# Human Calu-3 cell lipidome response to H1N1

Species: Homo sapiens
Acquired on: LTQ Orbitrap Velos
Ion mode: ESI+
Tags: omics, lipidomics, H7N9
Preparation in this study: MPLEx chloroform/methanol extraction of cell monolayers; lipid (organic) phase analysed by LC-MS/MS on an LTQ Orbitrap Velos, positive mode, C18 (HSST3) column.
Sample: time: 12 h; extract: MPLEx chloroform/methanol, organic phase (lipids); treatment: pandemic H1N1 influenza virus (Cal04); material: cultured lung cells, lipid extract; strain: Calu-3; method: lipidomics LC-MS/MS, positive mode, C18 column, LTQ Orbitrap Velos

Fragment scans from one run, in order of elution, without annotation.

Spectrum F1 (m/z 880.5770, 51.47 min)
184.063/24
199.234/21
214.998/17
282.022/10
373.271/10
411.350/19
452.349/11
486.380/17
502.452/41
584.536/12
594.520/22
626.206/12
675.695/10
696.696/10
697.624/48
722.084/12
723.577/12
733.486/10
783.649/20
793.660/71
794.817/26
805.798/13
820.685/47
821.735/100
850.707/16
861.865/23
863.729/49
880.577/88

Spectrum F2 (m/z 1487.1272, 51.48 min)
703.627/41
704.625/44
705.669/10
717.606/3
782.611/54
783.611/73
784.612/21
796.808/5
797.735/7
965.676/63
966.665/100
967.668/35

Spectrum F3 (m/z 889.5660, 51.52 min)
269.178/7
272.195/9
370.149/7
425.513/26
535.559/9
575.254/9
603.400/11
607.131/20
622.714/8
629.582/100
630.646/13
633.384/8
647.562/10
665.618/20
690.639/7
706.735/12
707.380/9
727.506/16
752.710/18
790.490/7
804.806/16
807.573/13
813.918/14
831.730/9
861.643/21
865.121/17
870.440/18
871.583/60

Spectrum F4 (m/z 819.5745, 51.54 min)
184.041/65
184.809/10
249.996/8
453.147/7
470.462/9
519.856/6
521.388/67
524.256/10
531.349/11
551.274/9
603.780/7
614.393/17
617.772/6
633.492/9
635.281/18
636.501/100
637.520/13
666.537/15
667.443/7
731.598/7
743.590/8
748.100/18
759.671/72
760.587/43
761.525/7
777.791/10
801.555/51
802.625/8

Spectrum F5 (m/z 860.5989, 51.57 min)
184.097/66
185.022/31
262.247/42
386.052/16
532.286/16
536.494/15
579.778/16
582.621/24
600.573/18
603.633/67
616.507/20
675.751/100
677.744/22
691.638/15
719.625/15
725.729/31
755.437/15
759.657/35
760.531/16
773.738/49
778.750/54
800.449/20
801.643/71
824.099/16
825.021/21
833.545/19
842.664/69
843.657/39

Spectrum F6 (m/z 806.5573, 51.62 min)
183.979/100
544.407/3
623.602/13
704.868/3
719.701/4
746.895/10
747.631/27

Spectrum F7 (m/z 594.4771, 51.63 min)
104.106/100
124.998/3
184.071/16
594.477/44

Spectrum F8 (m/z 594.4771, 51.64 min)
108.876/11
134.091/55
136.144/18
142.049/11
197.127/19
213.127/13
239.056/25
263.164/25
311.118/11
313.318/57
316.069/21
349.382/38
350.303/33
357.398/29
361.330/23
367.398/18
371.776/37
375.859/13
392.462/37
406.459/24
532.870/23
547.008/25
558.558/28
575.180/17
576.405/37
577.440/100

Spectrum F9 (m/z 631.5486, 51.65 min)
91.053/31
92.056/9
93.069/79
94.072/29
95.084/100
96.088/42
97.100/24
98.103/8
105.069/21
106.072/8
107.084/56
108.087/22
109.100/52
110.103/20
111.115/9
119.084/14
121.100/41
122.103/22
123.115/24
124.118/7
131.084/14
133.099/13
135.115/20
136.118/9
145.099/10
163.146/12
164.149/12
631.547/16

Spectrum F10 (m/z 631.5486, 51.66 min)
161.156/11
163.095/15
164.172/9
175.180/13
189.136/10
235.121/10
250.209/14
267.263/13
268.190/22
272.216/17
287.352/9
289.330/19
290.284/22
291.136/16
327.253/9
328.336/11
339.268/35
340.249/100
341.328/83
342.282/13
345.359/64
346.283/60
347.241/55
539.611/10
556.831/9
557.590/17
571.475/11
613.771/14

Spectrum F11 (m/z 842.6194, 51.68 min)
183.996/100
186.047/8
237.869/13
325.306/11
368.276/12
458.374/12
476.579/10
485.986/14
508.575/17
537.677/11
543.294/11
559.431/14
599.342/10
617.652/9
657.518/9
702.381/9
706.955/8
723.534/26
726.691/9
741.536/19
753.864/14
762.379/9
782.559/12
783.476/9
784.525/13
810.615/8
824.676/88
833.032/34

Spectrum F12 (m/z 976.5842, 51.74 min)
342.845/7
424.936/13
489.792/7
568.776/9
606.819/7
608.438/9
617.662/10
629.766/25
658.490/8
664.563/14
681.560/8
685.170/10
712.496/8
725.644/10
782.729/100
786.197/7
793.751/7
826.519/10
838.484/8
858.891/7
894.963/14
902.292/8
917.008/13
918.631/16
930.817/9
957.803/24
959.144/44
959.791/11

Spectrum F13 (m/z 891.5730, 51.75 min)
289.285/14
364.366/17
418.207/14
462.199/17
532.790/16
596.578/14
609.451/14
630.551/13
631.699/100
632.570/20
643.165/13
648.546/13
651.137/16
653.032/13
681.223/21
708.439/33
743.503/36
793.818/31
803.966/14
820.607/28
832.046/22
833.406/17
856.528/27
860.436/17
862.932/12
868.153/24
873.782/88
874.720/15

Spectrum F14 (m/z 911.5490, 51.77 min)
282.954/60
629.619/27
651.563/100
669.581/8

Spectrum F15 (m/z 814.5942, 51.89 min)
184.058/100
191.124/3
225.120/9
337.253/6
348.874/4
408.163/4
434.169/4
449.254/6
500.149/11
504.321/4
534.745/4
608.191/7
632.517/4
646.266/4
658.959/5
725.683/5
727.008/28
729.530/11
731.723/9
740.318/3
744.698/4
757.155/4
769.625/11
773.840/7
782.283/11
786.660/10
787.383/12
796.816/93

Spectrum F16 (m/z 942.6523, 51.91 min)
309.345/17
580.327/13
614.335/12
618.452/9
627.638/15
636.304/11
660.203/12
671.776/11
682.564/14
700.706/11
746.558/11
760.059/11
771.575/16
780.635/11
815.679/11
855.510/12
882.608/20
883.498/19
884.656/17
897.744/12
899.060/10
907.895/32
911.755/9
914.755/13
924.326/25
925.046/100
925.740/18
934.853/20

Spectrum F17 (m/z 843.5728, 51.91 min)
184.071/100
264.265/17
661.414/14

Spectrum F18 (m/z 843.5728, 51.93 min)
184.144/8
219.223/4
369.346/6
400.142/5
442.450/7
489.418/4
502.451/24
506.182/5
520.583/13
541.453/9
562.426/11
566.351/4
600.451/4
616.412/4
661.529/100
662.377/6
675.590/7
743.710/9
746.196/4
758.771/4
770.520/5
785.361/16
800.945/4
805.597/5
825.953/9
826.649/6
831.765/4
834.112/4

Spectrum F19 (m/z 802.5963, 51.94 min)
184.033/100
334.055/11
369.881/4
411.760/4
446.474/20
458.373/16
475.541/6
483.665/5
491.546/8
539.637/4
547.171/7
560.155/8
614.996/6
634.999/5
645.286/5
648.573/13
654.244/4
664.315/15
672.657/6
675.729/7
759.552/18
783.755/20
784.529/23
786.182/6
792.238/20
799.677/11

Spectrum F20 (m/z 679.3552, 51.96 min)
174.065/15
179.129/14
189.819/70
277.173/8
315.374/19
317.122/56
341.261/53
347.951/25
362.302/39
401.429/9
413.406/13
417.248/11
453.387/22
455.657/14
456.976/13
498.171/20
511.666/15
535.207/23
580.345/15
581.447/52
592.512/24
637.604/10
666.592/41
667.939/10
670.748/100
677.214/62

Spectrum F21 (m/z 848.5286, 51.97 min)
120.965/17
124.035/6
222.011/100
341.301/4
627.526/6
649.508/16

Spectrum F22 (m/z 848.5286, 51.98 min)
221.928/100
627.569/15
649.530/71
747.517/80

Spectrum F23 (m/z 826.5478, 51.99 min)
97.100/3
120.965/72
184.071/100
195.000/9
222.011/56
223.015/10
224.014/4
339.285/54
340.288/48
361.265/7
362.269/6
367.316/48
368.319/54
389.298/5
390.300/6
459.242/33
460.246/30
487.272/27
488.276/29
605.532/8

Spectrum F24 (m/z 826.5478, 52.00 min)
184.129/13
195.007/7
222.032/5
224.004/4
300.367/5
339.302/10
368.429/7
442.330/5
459.257/50
460.348/54
487.357/100
488.463/48
512.385/9
517.812/7
554.301/5
658.620/8
659.888/7
679.628/15
685.514/4
692.741/16
723.874/10
725.796/8
765.398/4
767.719/10
791.694/20
797.731/4
808.647/17
823.406/5

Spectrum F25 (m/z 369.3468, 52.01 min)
95.084/32
97.100/10
105.069/8
107.084/13
109.100/39
119.084/11
121.100/17
123.115/19
133.100/15
135.115/43
147.115/63
149.131/25
161.130/57
163.146/14
175.146/28
189.161/16
201.161/10
203.177/14
215.177/21
229.192/10
233.223/11
243.207/15
247.239/8
257.223/12
259.239/18
273.254/10
287.270/11
369.347/100

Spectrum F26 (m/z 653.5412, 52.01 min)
91.053/44
93.069/34
95.084/64
97.100/24
105.068/37
107.084/19
109.100/41
111.115/10
117.068/18
119.084/44
121.099/18
123.115/23
129.068/10
131.084/29
133.099/29
135.115/8
137.131/9
143.083/10
145.099/17
147.115/14
157.099/6
159.114/8
161.130/8
171.114/7
203.176/21
267.264/11
341.300/15
653.540/100

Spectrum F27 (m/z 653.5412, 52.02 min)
141.037/5
142.994/6
145.140/5
157.058/6
171.044/11
183.056/8
185.067/6
187.141/8
197.007/5
199.129/6
201.099/7
203.120/10
211.162/6
213.050/5
215.075/10
217.145/5
225.150/5
241.100/5
253.186/5
255.130/6
267.274/12
269.224/6
295.253/16
313.178/10
341.260/100
351.261/6
367.276/28
369.240/30

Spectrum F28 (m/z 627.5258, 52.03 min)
91.053/11
93.069/7
95.084/21
97.100/8
105.069/11
107.084/5
109.100/15
111.115/4
117.068/5
119.084/16
121.100/7
123.115/8
131.084/5
133.099/10
137.131/4
145.099/4
147.115/4
157.099/3
161.130/4
171.114/4
175.146/3
203.176/20
267.265/6
269.222/5
341.301/100
395.310/8
627.525/82

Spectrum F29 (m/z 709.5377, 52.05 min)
184.071/100
185.074/35
186.075/29
187.078/4

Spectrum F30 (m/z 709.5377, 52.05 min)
183.969/100
184.991/50
186.002/34
187.040/7

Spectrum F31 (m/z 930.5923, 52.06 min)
300.913/43
342.308/16
374.812/17
470.222/26
603.729/24
629.593/28
640.706/15
645.717/17
647.308/25
667.482/20
668.677/27
670.780/45
702.230/15
723.288/35
730.424/22
744.928/17
768.601/17
789.545/16
868.730/30
871.492/19
887.736/15
894.782/47
896.666/26
908.666/29
911.980/72
912.843/100
913.672/100
916.578/28

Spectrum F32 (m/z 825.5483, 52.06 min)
120.964/61
124.035/5
184.071/7
195.000/6
222.011/100
223.014/9
339.285/63
361.266/7
367.316/65
389.297/8
459.242/50
487.272/44
604.529/12
626.511/9

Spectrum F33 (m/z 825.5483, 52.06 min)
221.958/20
339.322/7
361.338/5
367.318/5
459.246/89
487.294/100
604.565/3
626.666/3
724.564/7
807.595/11

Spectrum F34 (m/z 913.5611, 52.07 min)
184.070/11
265.004/4
283.015/100
284.018/29
285.019/18
341.301/3
630.544/4
631.548/15
653.531/8

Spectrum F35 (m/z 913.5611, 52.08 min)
282.970/69
283.942/16
285.003/8
629.555/7
630.590/18
631.588/19
651.595/25
652.593/75
653.579/100
670.631/5
671.554/7

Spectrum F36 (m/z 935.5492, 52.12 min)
265.005/5
283.015/100
653.540/14
675.523/17

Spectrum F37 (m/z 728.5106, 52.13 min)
95.084/3
146.980/100
184.071/26
441.232/4
523.465/47
545.446/41
669.437/11
728.509/4

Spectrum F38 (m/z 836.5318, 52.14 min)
95.085/3
184.071/100
207.995/12
341.299/4
651.523/16
836.536/4

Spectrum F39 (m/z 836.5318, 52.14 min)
184.094/45
208.021/9
208.906/16
314.034/17
400.248/15
456.448/36
482.952/20
506.408/21
524.195/24
524.904/15
526.397/10
548.017/13
552.665/10
600.232/13
618.472/15
651.777/11
675.700/12
738.540/14
748.606/20
750.706/10
758.114/10
776.911/26
781.371/19
793.535/18
798.357/9
818.039/33
818.905/100
820.642/15

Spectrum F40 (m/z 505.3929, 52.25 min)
138.077/44
154.053/12
157.850/24
229.803/16
253.947/13
278.737/28
280.096/17
296.134/57
349.810/12
389.103/25
459.535/20
467.003/53
487.469/100
488.536/35
496.167/59
498.188/16
503.195/20

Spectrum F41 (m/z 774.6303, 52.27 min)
184.057/100
361.376/3
386.126/3
488.369/5
622.471/3
633.549/7
756.643/18

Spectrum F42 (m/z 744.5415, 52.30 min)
184.005/100
185.014/4
504.836/3
621.555/8
685.566/14
686.438/4

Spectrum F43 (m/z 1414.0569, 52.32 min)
706.589/84
707.593/100
708.569/30
720.585/12
721.592/15
722.564/4
889.616/5
890.617/7
1354.063/4
1355.063/3

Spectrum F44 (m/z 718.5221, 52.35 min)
184.000/100
185.085/8
675.561/10
700.168/4

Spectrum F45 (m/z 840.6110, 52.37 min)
184.046/38
208.243/3
238.061/12
269.150/3
399.436/5
502.201/4
544.350/5
552.311/4
633.990/3
640.439/4
654.705/15
655.614/100
656.454/4
657.488/5
718.546/4
728.534/3
742.666/6
753.787/4
755.675/19
781.082/12
781.703/45
782.691/3
792.381/6
808.863/6
822.777/44
823.758/18

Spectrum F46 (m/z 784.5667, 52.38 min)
184.010/100
185.011/18
186.019/7
207.975/3
577.615/4
686.717/3
697.467/4
725.420/8
766.851/3

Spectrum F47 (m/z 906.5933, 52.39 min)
184.017/11
194.019/5
286.792/5
308.383/9
429.300/6
503.553/7
520.538/7
552.564/7
605.733/7
623.442/5
635.574/6
704.739/5
722.982/6
728.667/12
744.031/5
762.634/6
775.743/5
786.703/5
787.727/10
830.674/6
846.505/14
847.782/100
848.627/12
850.788/5
862.389/5
863.813/20
888.601/23
889.802/19

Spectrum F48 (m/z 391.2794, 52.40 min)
149.029/65
151.046/29
163.050/24
172.142/13
247.070/28
271.950/33
279.312/100
305.170/30
332.287/22
347.943/74
356.357/11
358.395/10
373.257/50
375.011/14
379.988/12

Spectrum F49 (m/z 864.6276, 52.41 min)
476.419/4
502.254/7
510.562/3
540.563/100
541.556/4
578.255/4
645.458/9
676.783/8
681.545/4
702.607/13
728.685/5
750.808/4
759.938/4
763.522/3
782.643/5
805.707/42
806.759/4
808.553/6
810.458/6
832.777/8
841.532/3
846.665/31
847.717/6

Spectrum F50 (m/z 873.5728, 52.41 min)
98.984/4
184.071/100
185.074/12
189.162/4
229.855/3
269.223/4
283.015/20
287.232/6
289.044/3
300.341/3
367.921/4
391.283/3
402.739/4
438.708/3
547.052/4
599.904/4
764.688/4
853.775/4
857.652/4

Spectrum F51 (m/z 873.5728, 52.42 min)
184.029/8
269.321/4
282.942/16
284.246/4
531.548/7
537.677/4
549.575/5
569.592/5
573.346/3
587.655/11
591.538/21
611.703/3
613.604/100
629.513/5
674.676/3
688.830/18
754.570/9
772.439/8
786.533/8
811.061/4
814.550/6
815.596/6
855.764/11
856.773/3
